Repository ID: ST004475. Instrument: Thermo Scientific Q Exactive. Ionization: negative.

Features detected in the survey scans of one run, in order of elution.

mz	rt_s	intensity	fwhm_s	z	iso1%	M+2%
160.907	86	6.3e4	12	-	-	-
158.863	86	6.0e4	8	-	-	-
246.913	86	4.4e4	7	-	-	-
197.898	87	2.1e5	6	-	-	-
173.829	87	1.3e5	16	-	-	-
152.884	87	1.2e5	16	-	-	-
217.071	87	5.2e4	11	-	-	-
428.172	87	4.3e4	9	-	-	-
139.015	87	4.3e4	14	-	-	-
171.832	87	3.2e5	15	-	-	-
162.906	87	6.5e4	21	-	-	-
332.916	87	4.7e4	11	-	-	-
168.832	88	3.2e5	8	-	-	-
227.023	88	1.4e5	9	-	-	-
138.890	88	1.4e5	6	-	-	-
333.091	88	1.3e5	16	-	-	-
176.981	88	1.2e5	18	-	-	-
192.049	88	1.1e5	5	-	-	-
154.934	88	9.0e4	14	-	-	-
180.860	88	8.1e4	7	-	-	-
178.859	88	7.9e4	4	-	-	-
276.978	88	7.2e4	6	-	-	-
177.860	88	6.6e4	8	-	-	-
194.906	88	6.6e4	13	-	-	-
210.931	88	6.3e4	14	-	-	-
179.955	88	6.1e4	5	-	-	-
153.807	88	5.3e4	8	-	-	-
120.987	88	5.2e4	18	-	-	-
97.965	88	5.1e4	6	-	-	-
170.829	88	5.0e4	7	-	-	-
208.935	88	4.4e4	11	-	-	-
261.098	88	4.0e4	2	-	-	-
118.051	88	3.7e4	2	-	-	-
150.887	88	1.3e5	16	-	-	-
194.956	88	1.1e5	20	-	-	-
330.919	88	9.6e4	11	-	-	-
170.911	88	7.8e4	19	-	-	-
188.035	88	7.3e4	25	-	-	-
162.773	88	7.0e4	10	-	-	-
319.056	88	6.6e4	9	-	-	-
127.874	88	5.7e4	18	-	-	-
178.978	88	5.7e4	15	-	-	-
174.861	88	5.6e4	8	-	-	-
148.864	88	5.5e4	15	-	-	-
317.059	88	5.1e4	5	-	-	-
250.048	88	4.6e4	5	-	-	-
282.985	88	4.6e4	10	-	-	-
86.025	88	4.0e4	26	-	-	-
868.606	88	3.8e4	4	-	-	-
258.921	88	3.6e4	11	-	-	-
192.959	89	3.6e5	18	-	-	-
152.937	89	1.0e5	16	-	-	-
130.957	89	8.9e4	11	-	-	-
173.004	89	8.2e4	10	-	-	-
254.938	89	7.4e4	14	-	-	-
449.173	89	3.9e4	3	-	-	-
253.217	89	3.8e4	14	-	-	-
85.974	89	3.8e4	15	-	-	-
130.996	90	2.7e5	12	-	-	-
153.017	90	3.6e4	10	-	-	-
102.056	90	3.5e4	21	-	-	-
165.056	90	3.2e4	15	-	-	-
248.973	90	7.4e4	15	-	-	-
131.890	90	4.9e4	15	-	-	-
84.009	90	3.8e4	4	-	-	-
227.015	90	3.4e4	27	-	-	-
224.032	90	3.1e4	5	-	-	-
816.531	91	7.3e4	14	-	-	-
251.945	91	5.7e4	16	-	-	-
155.083	91	3.4e4	20	-	-	-
123.045	91	3.0e4	24	-	-	-
129.893	92	5.7e4	18	-	-	-
132.993	92	4.3e4	9	-	-	-
140.072	92	4.1e4	14	-	-	-
199.954	92	4.0e4	17	-	-	-
198.954	93	3.6e5	18	-	-	-
146.867	93	1.8e5	18	-	-	-
197.958	93	8.7e4	18	-	-	-
154.087	93	3.5e4	11	-	-	-
252.941	93	1.6e5	17	-	-	-
140.994	93	9.9e4	12	-	-	-
130.944	93	4.6e4	15	-	-	-
142.991	93	4.4e4	5	-	-	-
554.346	93	3.2e4	5	-	-	-
139.998	94	4.4e4	11	-	-	-
817.534	94	3.7e4	13	-	-	-
82.954	94	4.9e4	17	-	-	-
112.972	94	3.9e4	10	-	-	-
168.914	96	1.2e5	21	-	-	-
144.870	96	1.7e5	20	-	-	-
132.886	96	1.4e5	17	-	-	-
95.952	96	3.1e4	7	-	-	-
158.090	96	3.0e4	20	-	-	-
169.017	97	6.6e4	22	-	-	-
99.009	98	7.9e4	17	-	-	-
82.030	99	8.5e4	53	-	-	-
140.964	103	1.4e5	8	-	-	-
197.720	103	5.7e4	8	-	-	-
197.898	103	5.5e4	4	-	-	-
216.981	103	4.8e4	11	-	-	-
195.724	103	4.6e4	8	-	-	-
160.908	103	4.1e4	4	-	-	-
141.071	103	1.4e5	6	-	-	-
106.041	107	1.1e5	14	-	-	-
129.006	107	7.4e4	30	-	-	-
256.822	108	3.5e4	16	-	-	-
259.816	110	1.9e5	10	-	-	-
219.845	110	8.6e4	9	-	-	-
166.994	110	7.7e4	59	-	-	-
116.004	110	5.6e4	9	-	-	-
519.347	110	5.5e4	8	-	-	-
221.842	110	4.9e4	13	-	-	-
460.330	110	4.9e4	8	-	-	-
258.819	110	3.9e4	8	-	-	-
121.073	110	3.6e4	4	-	-	-
118.001	110	3.5e4	12	-	-	-
223.849	111	3.1e4	11	-	-	-
186.104	112	3.0e5	13	1	11	-
195.976	112	1.5e5	9	-	-	-
459.327	112	1.3e5	9	-	-	-
215.051	112	1.0e5	10	-	-	-
181.135	112	6.8e4	9	-	-	-
144.970	112	6.4e4	8	-	-	-
206.942	112	4.2e4	11	-	-	-
123.949	112	3.8e4	7	-	-	-
93.021	112	3.3e4	19	-	-	-
158.072	112	3.2e4	16	-	-	-
403.264	112	3.2e4	8	-	-	-
325.184	113	3.6e5	11	1	17	-
140.976	113	2.1e5	8	-	-	-
142.973	113	2.0e5	9	-	-	-
193.979	113	1.1e5	9	-	-	-
87.973	113	8.8e4	8	-	-	-
197.973	113	8.2e4	11	-	-	-
89.970	113	5.8e4	10	-	-	-
339.200	113	5.3e4	12	-	-	-
125.946	113	3.9e4	10	-	-	-
137.061	113	3.0e4	21	-	-	-
299.202	113	2.3e5	3	-	-	-
301.217	113	1.6e5	5	1	22	-
218.031	113	7.9e4	9	-	-	-
146.966	113	7.5e4	6	-	-	-
204.942	113	4.7e4	19	-	-	-
142.925	113	3.8e4	18	-	-	-
105.046	113	3.5e4	12	-	-	-
252.002	113	3.2e4	8	-	-	-
346.260	113	3.1e4	8	-	-	-
116.929	114	3.4e5	17	-	-	-
208.986	114	3.1e5	4	-	-	-
126.905	114	2.5e5	12	-	-	-
297.153	114	2.4e5	10	-	-	-
139.998	114	2.3e5	3	-	-	-
281.249	114	2.1e5	4	-	-	-
176.961	114	1.8e5	13	-	-	-
113.061	114	1.4e5	9	-	-	-
159.939	114	1.3e5	12	-	-	-
94.965	114	1.0e5	7	-	-	-
210.983	114	9.4e4	4	-	-	-
200.961	114	8.2e4	13	-	-	-
208.991	114	7.0e4	42	-	-	-
196.011	114	6.7e4	5	-	-	-
236.096	114	6.6e4	5	-	-	-
161.936	114	4.6e4	12	-	-	-
117.929	114	3.4e4	18	-	-	-
180.034	115	3.6e5	2	-	-	-
297.244	115	3.6e5	3	-	-	-
265.075	115	3.6e5	2	-	-	-
241.031	115	3.5e5	2	-	-	-
221.155	115	3.3e5	2	-	-	-
271.228	115	3.1e5	4	-	-	-
341.137	115	2.7e5	2	-	-	-
205.035	115	2.6e5	2	-	-	-
199.170	115	2.6e5	5	-	-	-
269.212	115	2.1e5	3	-	-	-
357.169	115	2.0e5	2	-	-	-
840.576	115	2.0e5	2	1	41	-
129.020	115	1.9e5	3	-	-	-
442.144	115	1.8e5	2	-	-	-
123.057	115	1.8e5	3	-	-	-
430.390	115	1.8e5	3	-	-	-
242.122	115	1.7e5	2	-	-	-
105.017	115	1.6e5	5	-	-	-
399.179	115	1.6e5	2	-	-	-
355.153	115	1.5e5	3	-	-	-
269.140	115	1.4e5	2	-	-	-
184.098	115	1.4e5	4	-	-	-
253.145	115	1.3e5	2	-	-	-
413.195	115	1.3e5	2	-	-	-
353.137	115	1.2e5	2	-	-	-
333.156	115	1.2e5	3	-	-	-
309.171	115	1.2e5	2	-	-	-
173.968	115	1.1e5	30	-	-	-
415.174	115	1.1e5	2	-	-	-
299.259	115	1.1e5	2	-	-	-
397.164	115	1.1e5	2	-	-	-
411.179	115	1.0e5	2	-	-	-
402.359	115	1.0e5	2	-	-	-
327.181	115	9.7e4	2	-	-	-
347.171	115	9.4e4	3	-	-	-
278.995	115	9.4e4	2	-	-	-
313.239	115	9.2e4	2	-	-	-
405.213	115	9.1e4	2	-	-	-
816.575	115	9.0e4	3	-	-	-
301.166	115	8.9e4	3	-	-	-
455.205	115	8.9e4	2	-	-	-
285.207	115	8.8e4	2	-	-	-
137.072	115	8.7e4	2	-	-	-
382.301	115	8.6e4	2	-	-	-
299.150	115	8.5e4	3	-	-	-
229.145	115	8.2e4	2	-	-	-
289.129	115	7.8e4	2	-	-	-
104.021	115	7.7e4	4	-	-	-
427.174	115	7.7e4	2	-	-	-
287.150	115	7.4e4	4	-	-	-
373.187	115	6.9e4	2	-	-	-
315.254	115	6.7e4	2	-	-	-
227.165	115	6.6e4	3	-	-	-
191.020	115	6.4e4	4	-	-	-
241.217	115	6.3e4	4	-	-	-
295.264	115	6.3e4	3	-	-	-
792.531	115	6.3e4	3	-	-	-
217.108	115	6.2e4	4	-	-	-
303.145	115	6.0e4	4	-	-	-
313.166	115	6.0e4	4	-	-	-
393.278	115	5.9e4	4	-	-	-
450.230	115	5.7e4	2	-	-	-
361.187	115	5.7e4	4	-	-	-
367.244	115	5.3e4	4	-	-	-
269.249	115	5.2e4	2	-	-	-
173.004	115	5.0e4	4	-	-	-
379.198	115	4.6e4	6	-	-	-
213.186	115	4.3e4	9	-	-	-
153.092	115	4.0e4	3	-	-	-
558.333	115	3.5e5	3	-	-	-
347.153	115	3.4e5	2	-	-	-
602.346	115	3.0e5	3	1	34	-
95.025	115	2.9e5	4	-	-	-
578.302	115	2.7e5	3	-	-	-
259.119	115	2.7e5	2	-	-	-
333.092	115	2.4e5	2	-	-	-
334.056	115	2.4e5	2	-	-	-
329.191	115	2.3e5	2	-	-	-
480.310	115	2.2e5	3	-	-	-
213.150	115	2.0e5	4	-	-	-
192.049	115	1.9e5	2	-	-	-
578.346	115	1.9e5	3	-	-	-
273.134	115	1.9e5	3	-	-	-
319.176	115	1.9e5	3	-	-	-
532.299	115	1.8e5	3	-	-	-
331.176	115	1.7e5	3	-	-	-
317.161	115	1.7e5	3	-	-	-
512.268	115	1.6e5	2	-	-	-
187.098	115	1.5e5	4	-	-	-
816.531	115	1.5e5	3	-	-	-
554.302	115	1.5e5	3	-	-	-
215.092	115	1.4e5	3	-	-	-
172.098	115	1.4e5	5	-	-	-
333.192	115	1.2e5	2	-	-	-
307.140	115	1.1e5	2	-	-	-
163.077	115	1.1e5	4	-	-	-
452.278	115	1.1e5	3	-	-	-
433.236	115	1.0e5	2	-	-	-
229.108	115	1.0e5	3	-	-	-
391.198	115	9.8e4	4	-	-	-
315.145	115	8.8e4	2	-	-	-
201.113	115	8.7e4	3	-	-	-
560.330	115	8.5e4	2	-	-	-
243.124	115	8.3e4	3	-	-	-
409.236	115	8.0e4	2	-	-	-
277.129	115	7.9e4	3	-	-	-
375.203	115	7.9e4	3	-	-	-
580.362	115	7.9e4	3	-	-	-
257.140	115	7.6e4	3	-	-	-
236.033	115	7.2e4	2	-	-	-
201.077	115	6.9e4	7	-	-	-
345.192	115	6.3e4	3	-	-	-
307.112	115	5.8e4	3	-	-	-
231.087	115	5.4e4	4	-	-	-
147.066	115	4.2e4	3	-	-	-
164.035	115	4.2e4	6	-	-	-
291.145	115	4.2e4	4	-	-	-
264.008	116	1.9e5	2	-	-	-
305.161	116	1.4e5	5	-	-	-
124.991	116	1.3e5	9	-	-	-
247.990	116	8.4e4	2	-	-	-
187.061	116	7.8e4	5	-	-	-
410.201	116	6.6e4	2	-	-	-
166.835	116	1.9e5	12	-	-	-
164.838	116	1.6e5	12	-	-	-
171.832	116	1.3e5	8	-	-	-
192.067	116	9.0e4	12	-	-	-
163.840	116	8.0e4	12	-	-	-
168.832	116	7.1e4	11	-	-	-
171.831	116	6.0e4	7	-	-	-
173.829	116	4.6e4	9	-	-	-
160.843	116	3.9e4	2	-	-	-
509.123	116	3.0e4	7	-	-	-
136.893	117	3.8e4	16	-	-	-
140.963	118	1.4e5	7	-	-	-
122.037	118	4.0e4	4	-	-	-
201.802	118	2.7e5	14	-	-	-
178.859	118	5.7e4	14	-	-	-
150.887	118	4.6e4	12	-	-	-
179.860	118	3.2e4	14	-	-	-
193.815	119	1.3e5	14	-	-	-
223.020	119	6.6e4	11	-	-	-
165.041	119	5.6e4	17	-	-	-
196.811	119	4.9e4	12	-	-	-
156.001	119	4.4e4	20	-	-	-
156.866	119	3.6e4	17	-	-	-
156.998	119	3.1e4	20	-	-	-
153.869	120	2.4e5	16	-	-	-
155.866	120	1.6e5	15	-	-	-
140.964	120	1.3e5	9	-	-	-
119.017	120	8.3e4	22	-	-	-
180.860	120	8.1e4	12	-	-	-
177.860	120	5.2e4	16	-	-	-
131.014	120	6.3e4	14	-	-	-
199.964	120	3.2e4	17	-	-	-
201.025	121	3.3e5	22	1	16	-
127.997	121	3.6e4	11	-	-	-
234.976	121	5.3e4	13	-	-	-
152.884	121	4.5e4	14	-	-	-
218.006	121	3.8e4	16	-	-	-
121.031	122	2.0e5	26	-	-	-
209.949	122	9.9e4	7	-	-	-
146.966	122	3.7e4	8	-	-	-
125.899	123	1.9e5	15	-	-	-
143.021	123	1.1e5	16	-	-	-
127.897	123	9.2e4	16	-	-	-
159.905	123	8.9e4	9	-	-	-
130.017	123	4.2e4	12	-	-	-
100.004	123	3.9e4	24	-	-	-
227.015	123	3.1e4	20	-	-	-
125.900	123	2.7e5	17	-	-	-
141.070	123	1.5e5	9	-	-	-
231.077	123	1.0e5	11	-	-	-
179.038	123	8.6e4	23	-	-	-
156.912	123	7.2e4	9	-	-	-
203.023	123	4.9e4	19	-	-	-
530.279	123	4.7e4	10	-	-	-
138.860	123	3.8e4	22	-	-	-
174.861	124	4.8e4	14	-	-	-
158.909	124	4.7e4	9	-	-	-
160.044	124	3.0e4	12	-	-	-
216.981	125	7.0e4	20	-	-	-
161.842	125	5.0e4	22	-	-	-
120.988	125	3.2e4	12	-	-	-
94.981	125	6.5e4	25	-	-	-
140.964	127	8.7e4	7	-	-	-
152.937	127	3.6e4	40	-	-	-
178.051	128	3.0e5	16	1	10	-
464.301	130	3.1e4	13	-	-	-
164.984	132	8.8e4	39	-	-	-
163.988	132	4.5e4	39	-	-	-
158.082	132	6.6e4	27	-	-	-
208.061	134	4.6e4	24	-	-	-
166.018	134	8.3e4	25	-	-	-
146.028	134	5.8e4	18	-	-	-
108.902	136	8.2e4	45	-	-	-
168.914	136	5.6e4	41	-	-	-
110.899	138	5.5e4	44	-	-	-
278.938	140	5.2e4	39	-	-	-
285.972	142	3.8e4	29	-	-	-
497.659	145	4.3e4	11	-	-	-
302.981	145	3.5e4	11	-	-	-
241.965	145	3.4e4	27	-	-	-
176.953	145	3.9e4	13	-	-	-
178.950	146	5.4e4	13	-	-	-
235.006	146	3.4e4	16	-	-	-
148.864	146	3.2e4	40	-	-	-
74.940	147	3.1e5	13	-	-	-
123.949	147	3.0e5	13	-	-	-
91.967	147	1.1e5	13	-	-	-
171.004	147	5.6e4	14	-	-	-
169.007	147	5.5e4	16	-	-	-
237.003	147	4.5e4	16	-	-	-
108.030	147	4.0e4	27	-	-	-
411.983	147	3.6e4	9	-	-	-
326.487	147	3.1e4	12	-	-	-
125.946	147	3.0e5	14	-	-	-
199.970	147	1.9e5	11	-	-	-
108.920	147	1.6e5	12	-	-	-
127.944	147	9.9e4	12	-	-	-
299.986	147	7.2e4	9	-	-	-
110.917	147	5.7e4	13	-	-	-
349.996	147	3.8e4	10	-	-	-
226.005	147	3.7e4	14	-	-	-
695.998	147	3.4e4	7	-	-	-
355.985	148	1.4e5	10	-	-	-
327.486	148	1.4e5	10	-	-	-
250.976	148	1.1e5	10	-	-	-
246.982	148	1.0e5	10	-	-	-
460.993	148	9.4e4	11	-	-	-
358.980	148	5.8e4	10	-	-	-
498.325	148	5.8e4	9	-	-	-
498.990	148	5.4e4	10	-	-	-
305.977	148	5.0e4	10	-	-	-
515.992	148	4.4e4	12	1	32	-
407.989	148	4.0e4	10	-	-	-
